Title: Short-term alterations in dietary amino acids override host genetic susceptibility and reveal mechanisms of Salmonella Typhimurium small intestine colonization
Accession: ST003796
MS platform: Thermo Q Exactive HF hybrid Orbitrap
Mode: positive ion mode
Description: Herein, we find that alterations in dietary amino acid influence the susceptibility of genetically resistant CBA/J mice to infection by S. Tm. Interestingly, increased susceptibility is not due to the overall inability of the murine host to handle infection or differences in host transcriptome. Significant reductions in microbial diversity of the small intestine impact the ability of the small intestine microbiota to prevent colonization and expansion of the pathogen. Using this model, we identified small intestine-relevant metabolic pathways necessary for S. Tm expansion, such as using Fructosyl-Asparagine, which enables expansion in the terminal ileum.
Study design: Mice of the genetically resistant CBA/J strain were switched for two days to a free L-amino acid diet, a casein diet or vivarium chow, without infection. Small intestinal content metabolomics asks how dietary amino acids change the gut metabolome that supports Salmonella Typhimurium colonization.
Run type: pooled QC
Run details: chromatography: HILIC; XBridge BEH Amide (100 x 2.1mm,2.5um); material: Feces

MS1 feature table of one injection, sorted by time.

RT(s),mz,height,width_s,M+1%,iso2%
270,568.292,9.7e5,8,29,7
270,285.075,6.1e5,5,23,-
270,192.088,1.1e6,9,10,-
270,528.299,1.0e6,6,30,-
270,135.030,6.4e5,7,-,-
270,475.135,5.9e5,4,22,-
271,104.107,2.1e6,5,-,-
271,255.065,1.9e6,6,19,-
271,375.187,1.6e6,6,-,-
271,153.054,6.8e5,6,-,-
271,102.091,4.0e5,8,-,-
272,190.071,1.1e6,6,-,-
272,118.086,5.2e5,2,-,-
272,92.037,5.5e5,3,-,-
272,711.070,1.0e6,8,15,-
272,130.050,6.7e5,6,-,-
273,532.294,1.5e6,9,-,-
273,713.067,1.3e6,8,11,-
273,249.127,6.9e5,8,11,-
273,172.097,3.8e5,8,-,-
274,715.064,1.1e6,7,-,-
274,717.061,5.8e5,8,-,-
274,709.073,5.5e5,8,-,-
274,700.386,6.9e5,8,-,-
275,597.287,1.5e6,9,-,-
275,126.022,4.2e5,5,-,-
275,533.298,4.0e5,10,-,-
275,217.097,4.9e5,6,19,-
276,549.321,1.8e6,9,-,-
276,700.888,5.8e5,8,49,-
276,598.291,4.3e5,9,-,-
277,346.161,1.3e6,4,15,-
277,111.055,4.7e5,10,-,-
277,104.107,1.8e6,14,-,-
277,670.380,5.6e5,6,38,-
277,349.151,5.4e5,5,18,-
277,205.082,3.8e5,4,-,-
277,176.056,7.5e5,3,-,-
277,407.240,7.0e5,12,19,10
277,303.065,5.1e5,4,11,-
277,154.098,4.6e5,8,-,-
277,476.155,4.2e5,3,25,-
278,158.045,5.3e5,3,-,-
278,118.086,5.1e5,10,-,-
278,212.103,6.6e5,8,-,-
279,263.139,2.1e6,5,15,-
279,92.037,6.3e5,13,-,-
280,202.108,4.7e5,8,-,-
282,664.401,5.6e5,5,29,7
282,642.418,2.4e6,6,37,8
282,138.074,1.9e6,7,3,-
282,278.171,8.8e5,5,14,-
282,290.160,4.1e5,5,15,-
282,120.102,5.4e5,2,-,-
283,215.103,2.2e6,5,10,-
283,233.113,1.8e6,5,12,-
283,347.091,4.8e5,5,16,-
283,255.095,1.5e6,5,11,-
283,120.066,7.7e5,4,-,-
283,487.201,5.2e5,4,23,-
283,935.497,5.4e5,8,54,-
283,277.151,4.0e5,5,14,-
284,913.515,3.1e6,6,51,19
284,332.218,2.0e6,7,17,-
285,437.203,1.2e6,4,23,-
285,441.373,6.2e5,6,-,-
285,111.055,4.6e5,8,-,-
286,398.192,4.6e5,4,-,-
286,154.061,4.0e5,5,-,-
286,463.258,6.5e5,8,-,-
286,782.911,4.8e5,8,-,-
286,281.099,4.0e5,5,-,-
286,550.324,1.9e6,6,29,-
286,334.179,6.9e5,7,-,-
286,510.329,3.8e5,12,-,-
287,118.065,1.1e6,2,-,-
287,128.131,7.4e5,1,-,-
288,783.413,4.3e5,8,66,-
288,132.081,8.4e5,2,-,-
288,358.161,9.4e5,6,-,-
288,495.281,8.6e5,6,27,-
288,506.297,7.6e5,8,-,-
288,157.076,1.4e6,6,-,-
288,405.216,4.6e5,7,21,-
289,302.207,2.7e6,9,18,-
289,288.192,2.4e6,5,16,-
289,562.251,7.4e5,5,-,-
289,218.093,4.7e5,7,-,-
289,201.087,4.5e5,4,-,-
289,159.092,2.4e6,7,12,-
289,412.206,1.5e6,6,24,-
289,132.081,9.3e5,3,-,-
289,242.186,8.6e5,6,15,-
289,130.065,5.7e5,7,-,-
289,563.318,4.4e5,4,33,-
289,530.298,4.3e5,16,-,-
289,373.244,1.8e6,13,-,-
289,421.244,7.1e5,6,27,-
289,431.192,6.3e5,5,-,-
289,314.207,5.7e5,13,-,-
289,405.177,4.3e5,5,-,-
289,374.228,4.2e5,5,-,-
290,484.313,1.7e6,5,29,-
290,144.081,1.2e6,7,-,-
290,492.282,1.0e6,5,-,-
290,120.075,6.8e5,2,-,-
290,380.143,5.6e5,3,-,-
290,206.095,5.6e5,6,-,-
290,523.240,4.3e5,5,-,-
290,170.060,4.2e5,5,-,-
290,118.065,2.6e6,4,-,-
290,146.060,2.3e6,7,11,-
290,399.260,1.3e6,8,22,-
290,218.158,1.2e6,5,-,-
290,310.174,7.7e5,5,-,-
290,392.181,6.1e5,8,-,-
290,221.092,5.1e5,6,-,-
290,566.159,4.7e5,6,-,-
290,558.237,4.0e5,6,45,-
290,481.258,3.9e5,5,35,-
290,167.083,1.0e6,6,-,-
290,409.242,4.2e5,4,-,-
290,219.088,3.9e5,6,-,-
291,107.049,1.4e6,7,-,-
291,366.166,5.1e5,5,-,-
291,249.061,5.1e5,5,-,-
291,543.350,4.4e5,9,-,-
291,227.079,2.6e6,5,11,-
291,145.134,9.8e5,6,9,-
291,239.137,8.0e5,4,-,-
291,360.192,5.9e5,42,-,-
291,186.087,4.5e5,6,-,-
291,131.049,2.3e6,7,-,-
291,617.271,6.1e5,4,-,-
291,324.189,4.9e5,9,-,-
291,77.039,4.1e5,5,-,-
291,433.245,4.0e5,18,-,-
292,387.260,1.5e6,5,-,-
292,565.155,1.2e6,8,-,-
292,91.054,1.1e6,5,-,-
292,607.382,1.1e6,7,41,-
292,215.139,6.9e5,7,-,-
292,149.060,1.7e6,7,-,-
292,524.254,1.7e6,5,-,-
292,127.125,1.3e6,7,-,-
292,381.211,5.9e5,7,21,-
292,165.545,5.3e5,3,-,-
292,681.378,5.1e5,7,44,-
292,166.630,4.7e5,3,-,-
292,173.130,1.5e6,7,-,-
292,587.137,9.1e5,7,32,-
293,529.334,3.9e5,10,30,-
293,129.134,6.7e5,6,-,-
293,366.202,6.5e5,6,-,-
293,525.257,6.2e5,6,-,-
293,536.306,4.4e5,8,-,-
293,514.324,1.1e6,9,25,-
293,630.383,8.1e5,5,-,-
293,86.097,1.5e6,1,-,-
294,232.129,8.3e5,6,-,-
294,546.236,7.6e5,5,-,-
294,395.227,5.4e5,9,-,-
294,428.205,6.8e5,7,36,-
294,417.270,4.3e5,7,-,-
294,664.315,3.9e5,6,-,-
295,407.228,4.9e5,8,31,-
295,451.253,1.2e6,8,24,-
295,811.432,4.2e5,6,50,-
296,789.451,9.6e5,6,46,-
296,87.100,9.4e5,1,-,-
296,162.076,5.1e5,7,-,-
296,120.102,5.8e5,25,-,-
297,87.100,2.3e6,1,-,-
297,256.177,1.4e6,7,13,-
297,320.164,7.3e5,10,17,-
297,385.244,7.6e5,15,-,-
297,391.159,4.5e5,6,20,-
297,867.424,4.3e5,6,53,-
297,346.234,6.0e5,10,19,-
297,369.177,5.6e5,6,22,-
297,308.197,4.5e5,6,19,-
297,444.281,4.2e5,7,24,-
297,262.165,4.1e5,4,-,-
298,500.272,7.5e5,5,25,-
299,164.128,1.1e6,6,8,-
299,513.238,7.3e5,6,32,-
299,534.295,6.8e5,6,39,-
299,431.287,3.9e5,2,-,-
299,470.297,1.1e6,8,-,-
299,285.121,7.4e5,8,-,-
299,679.383,4.9e5,7,50,-
299,141.066,1.8e6,6,-,-
299,131.718,5.5e5,2,-,-
300,133.099,1.3e6,6,-,-
300,272.124,5.8e5,6,-,-
300,281.150,3.1e6,5,17,-
300,403.219,1.5e6,5,24,-
300,456.282,7.9e5,8,31,-
300,294.106,6.7e5,5,-,-
300,647.394,5.7e5,7,-,-
300,532.294,5.2e5,8,-,-
300,123.055,4.6e5,6,-,-
300,504.282,4.3e5,7,-,-
300,302.150,1.8e6,6,18,14
300,112.050,8.4e5,2,-,-
300,794.485,8.2e5,5,-,-
300,358.197,7.3e5,8,-,-
300,498.291,5.7e5,4,-,-
300,370.113,4.5e5,5,-,-
300,303.132,4.2e5,4,-,-
301,283.090,3.0e6,5,11,-
301,663.389,1.6e6,6,34,10
301,157.108,9.6e5,6,-,-
301,148.061,7.8e5,5,-,-
301,305.145,6.9e5,5,-,-
301,392.203,2.3e6,4,17,-
301,132.097,2.1e6,3,-,-
301,134.108,8.8e5,4,-,-
301,176.092,5.9e5,5,-,-
301,432.224,3.9e5,5,26,-
301,389.178,3.9e5,4,-,-
302,549.321,1.8e6,7,32,-
302,543.191,5.9e5,4,-,-
302,132.487,4.9e5,4,-,-
302,650.385,1.1e6,5,33,-
302,560.311,4.6e5,6,32,-
302,443.116,6.0e5,6,27,-
303,359.229,1.8e6,8,18,-
303,421.134,7.1e5,6,23,-
303,600.292,6.2e5,19,-,-
303,553.335,6.0e5,9,-,-
303,244.093,1.8e6,7,10,-
303,366.202,6.3e5,6,23,-
303,266.075,4.4e5,6,-,-
303,364.187,3.9e5,20,-,-
304,118.086,2.2e6,2,-,-
304,391.201,5.8e5,6,-,-
304,696.271,4.1e5,5,34,-
304,587.159,2.3e6,5,28,8
304,565.177,2.2e6,6,-,-
304,112.050,2.0e6,6,5,-
304,127.039,4.8e5,6,-,-
304,447.092,6.6e5,9,23,-
304,104.107,6.1e5,2,-,-
304,678.418,5.0e5,12,39,-
304,487.178,4.6e5,4,26,-
305,172.108,2.4e6,5,8,-
305,713.456,2.2e6,5,40,10
305,433.134,9.6e5,6,24,7
305,566.180,6.0e5,5,28,-
306,255.158,4.5e5,7,-,-
307,725.335,4.1e5,5,-,-
308,104.107,4.9e5,2,-,-
308,118.086,2.3e6,4,-,-
308,399.260,6.8e5,7,21,-
308,531.310,1.2e6,6,27,-
308,587.137,4.7e5,6,27,-
309,116.071,6.2e5,9,-,-
309,384.176,4.6e5,5,18,-
309,305.077,1.8e6,5,15,-
309,259.129,6.0e5,5,-,-
309,104.107,4.3e5,10,-,-
309,513.300,8.6e5,6,32,-
310,313.122,1.2e6,5,18,5
310,365.192,7.5e5,5,-,-
310,727.843,6.4e5,5,78,-
310,289.139,5.7e5,4,-,-
310,227.103,5.4e5,36,12,-
310,145.108,1.5e6,6,6,-
310,581.275,7.8e5,5,29,8
310,100.076,7.3e5,5,-,-
310,544.312,5.1e5,9,35,-
311,204.033,8.8e5,5,8,5
311,288.192,1.5e6,7,-,-
311,965.508,1.0e6,9,-,-
311,464.250,5.0e5,8,26,-
311,584.255,5.0e5,4,23,-
312,635.382,1.1e6,5,76,-
312,374.228,4.2e5,9,-,-
312,402.161,4.6e5,5,21,-
312,116.071,6.8e5,8,-,-
313,345.213,1.8e6,10,-,-
313,325.139,1.1e6,6,18,-
313,966.511,5.5e5,9,35,-
313,276.134,8.3e5,9,-,-
314,183.080,9.3e5,6,-,-
314,679.384,7.3e5,8,-,-
314,294.181,4.1e5,6,14,-
315,445.266,4.8e5,6,-,-
315,516.229,7.7e5,5,26,-
315,407.116,5.2e5,6,18,-
315,367.195,4.9e5,10,19,-
315,800.487,4.6e5,5,50,-
316,230.158,1.2e6,15,-,-
316,609.251,1.0e6,5,30,-
316,461.243,9.8e5,7,26,-
316,150.113,3.9e5,6,-,-
316,359.229,3.0e6,5,17,3
316,517.277,8.7e5,4,43,-
316,426.180,7.7e5,6,-,-
316,435.147,6.9e5,5,19,-
316,575.319,5.2e5,5,35,-
316,251.137,4.4e5,6,-,-
317,237.123,2.3e6,5,13,-
317,210.037,7.4e5,4,10,-
317,347.095,6.5e5,5,19,-
317,318.202,9.8e5,10,18,-
317,431.286,4.9e5,4,-,-
317,381.211,6.2e5,4,15,-
317,587.137,4.1e5,6,28,-
318,565.298,1.1e6,5,28,-
318,330.202,7.2e5,13,16,-
318,456.207,6.3e5,5,25,-
318,841.482,5.8e5,12,-,-
318,587.281,5.3e5,5,30,-
318,543.350,4.0e5,4,32,-
318,131.118,1.1e6,6,11,-
318,644.394,1.0e6,4,-,-
318,300.192,9.5e5,13,18,-
318,320.164,7.6e5,5,14,-
318,614.387,7.1e5,5,36,-
318,601.297,6.5e5,8,40,-
318,247.177,5.1e5,3,-,-
319,225.121,1.2e6,5,10,-
319,425.237,8.5e5,6,22,-
319,373.244,6.4e5,5,20,-
319,87.100,3.0e6,1,-,-
319,152.057,1.0e6,6,6,-
319,378.187,7.4e5,4,-,-
319,556.277,7.3e5,4,28,-
319,389.239,5.9e5,10,23,-
319,416.229,5.3e5,7,30,-
319,114.091,4.6e5,6,-,-
319,284.099,1.8e6,6,15,-
320,274.176,1.1e6,4,13,-
320,227.139,8.9e5,7,-,-
320,269.074,7.9e5,5,-,-
320,132.108,7.9e5,2,-,-
320,86.100,4.2e5,2,-,-
320,502.323,4.1e5,5,-,-
320,959.520,7.4e5,5,-,-
320,247.092,5.6e5,5,-,-
320,276.144,5.6e5,5,-,-
320,296.158,4.1e5,5,-,-
320,306.081,4.3e5,6,-,-
321,332.218,5.4e5,9,-,-
321,404.153,4.9e5,4,28,-
321,288.192,3.0e6,4,14,-
321,158.118,1.2e6,6,-,-
321,228.171,7.8e5,5,-,-
321,310.174,7.6e5,4,14,-
321,416.250,7.4e5,5,22,-
321,352.186,5.1e5,7,-,-
321,449.239,4.5e5,4,30,-
321,599.316,1.2e6,3,32,6
321,360.213,5.0e5,6,-,-
321,960.523,4.0e5,5,-,-
322,281.150,1.7e6,3,13,-
322,202.119,1.4e6,9,9,-
322,312.192,6.6e5,10,-,-
322,264.144,5.8e5,6,17,-
323,615.290,1.7e6,2,33,9
323,326.148,1.0e6,2,13,-
323,84.912,9.5e5,4,-,-
323,312.132,6.0e5,2,-,-
323,247.111,5.8e5,5,9,-
323,441.211,5.3e5,2,18,9
323,86.909,4.1e5,5,-,-
323,241.095,7.9e5,2,-,-
323,338.148,4.2e5,2,-,-
323,383.169,4.1e5,2,21,-
323,322.055,3.8e5,2,-,-
324,260.053,6.3e5,8,11,8
324,311.160,9.1e5,6,18,-
324,208.014,4.1e5,5,-,-
325,248.149,1.2e6,5,12,-
325,122.924,1.0e6,1,-,-
326,237.123,8.1e5,5,15,-
326,124.923,6.9e5,2,-,-
326,307.165,4.1e5,5,21,-
329,458.770,1.4e6,5,-,-
329,542.731,1.2e6,6,7,51
329,374.808,7.6e5,5,5,-
329,626.693,6.4e5,6,9,57
329,710.654,5.0e5,6,18,72
329,460.768,5.5e5,5,8,-
330,668.434,4.2e5,6,-,-
330,794.615,4.3e5,5,33,-
331,182.058,6.2e5,4,9,-
331,124.923,8.4e5,2,-,-
332,257.053,5.3e5,5,-,-
332,117.761,5.0e5,1,-,-
332,144.102,2.9e6,6,9,-
332,309.931,7.3e5,3,-,-
332,393.893,7.0e5,3,-,-
332,552.230,5.4e5,5,32,-
332,118.081,2.4e6,4,19,-
332,684.356,1.1e6,8,-,-
332,157.039,3.9e5,4,-,-
333,513.299,1.6e6,7,34,-
